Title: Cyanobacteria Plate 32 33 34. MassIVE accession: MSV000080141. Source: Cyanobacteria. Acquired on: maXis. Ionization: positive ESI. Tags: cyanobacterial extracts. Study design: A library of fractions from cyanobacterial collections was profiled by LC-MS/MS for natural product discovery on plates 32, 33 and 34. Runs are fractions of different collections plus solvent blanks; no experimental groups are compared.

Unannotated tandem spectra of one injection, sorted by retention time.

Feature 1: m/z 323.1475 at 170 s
MZ=107.068|INT=0.10, MZ=149.052|INT=0.11, MZ=163.133|INT=1.00, MZ=164.137|INT=0.13, MZ=201.075|INT=0.05, MZ=219.090|INT=0.12, MZ=247.088|INT=0.17, MZ=265.096|INT=0.08, MZ=323.143|INT=0.07

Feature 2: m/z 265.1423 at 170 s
MZ=157.099|INT=0.08, MZ=185.115|INT=1.00, MZ=186.118|INT=0.11, MZ=187.095|INT=0.05, MZ=229.078|INT=0.05, MZ=235.063|INT=0.06, MZ=247.093|INT=0.07, MZ=265.142|INT=0.12

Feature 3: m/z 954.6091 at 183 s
MZ=337.253|INT=0.07, MZ=412.283|INT=0.08, MZ=413.286|INT=0.07, MZ=414.288|INT=0.07, MZ=430.299|INT=0.09, MZ=431.295|INT=0.06, MZ=432.306|INT=0.11, MZ=467.317|INT=0.11, MZ=484.360|INT=0.04, MZ=485.340|INT=0.10, MZ=487.240|INT=0.05, MZ=488.298|INT=1.00, MZ=489.301|INT=0.22, MZ=490.307|INT=0.11, MZ=954.609|INT=0.13

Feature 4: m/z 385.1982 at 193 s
MZ=135.080|INT=0.06, MZ=161.093|INT=0.05, MZ=165.126|INT=0.05, MZ=203.105|INT=1.00, MZ=204.106|INT=0.15, MZ=205.110|INT=0.03, MZ=208.143|INT=0.06, MZ=221.114|INT=0.13, MZ=222.117|INT=0.03, MZ=307.147|INT=0.04, MZ=308.975|INT=0.04, MZ=383.211|INT=0.03

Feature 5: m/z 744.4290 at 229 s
MZ=380.218|INT=0.04, MZ=397.183|INT=0.06, MZ=423.260|INT=0.07, MZ=437.193|INT=0.16, MZ=438.201|INT=0.05, MZ=744.428|INT=1.00

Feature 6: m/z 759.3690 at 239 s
MZ=303.122|INT=0.04, MZ=437.192|INT=1.00, MZ=437.254|INT=0.09, MZ=438.196|INT=0.34, MZ=439.201|INT=0.14

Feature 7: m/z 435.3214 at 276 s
MZ=175.111|INT=0.02, MZ=229.157|INT=1.00, MZ=230.160|INT=0.15, MZ=231.161|INT=0.02, MZ=247.167|INT=0.14, MZ=248.175|INT=0.04

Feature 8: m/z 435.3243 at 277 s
MZ=229.097|INT=0.01, MZ=229.157|INT=1.00, MZ=230.160|INT=0.12, MZ=247.167|INT=0.14, MZ=248.169|INT=0.03

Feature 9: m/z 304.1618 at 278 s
MZ=101.003|INT=0.19, MZ=210.083|INT=0.10, MZ=229.155|INT=1.00, MZ=247.168|INT=0.15, MZ=274.160|INT=0.20, MZ=275.161|INT=0.06, MZ=283.170|INT=0.06

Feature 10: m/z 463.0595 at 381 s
MZ=134.097|INT=0.54, MZ=135.098|INT=0.11, MZ=143.025|INT=0.38, MZ=144.033|INT=0.11, MZ=145.024|INT=0.19, MZ=146.030|INT=0.10, MZ=172.022|INT=0.10, MZ=179.002|INT=0.28, MZ=181.000|INT=0.30, MZ=188.054|INT=0.12, MZ=206.997|INT=0.37, MZ=208.995|INT=0.16, MZ=219.094|INT=1.00, MZ=220.096|INT=0.15, MZ=242.975|INT=0.22, MZ=244.971|INT=0.32, MZ=246.967|INT=0.14, MZ=463.065|INT=0.09

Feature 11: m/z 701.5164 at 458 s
MZ=700.419|INT=0.04, MZ=701.515|INT=1.00

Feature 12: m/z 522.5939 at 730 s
MZ=522.593|INT=1.00, MZ=522.682|INT=0.05
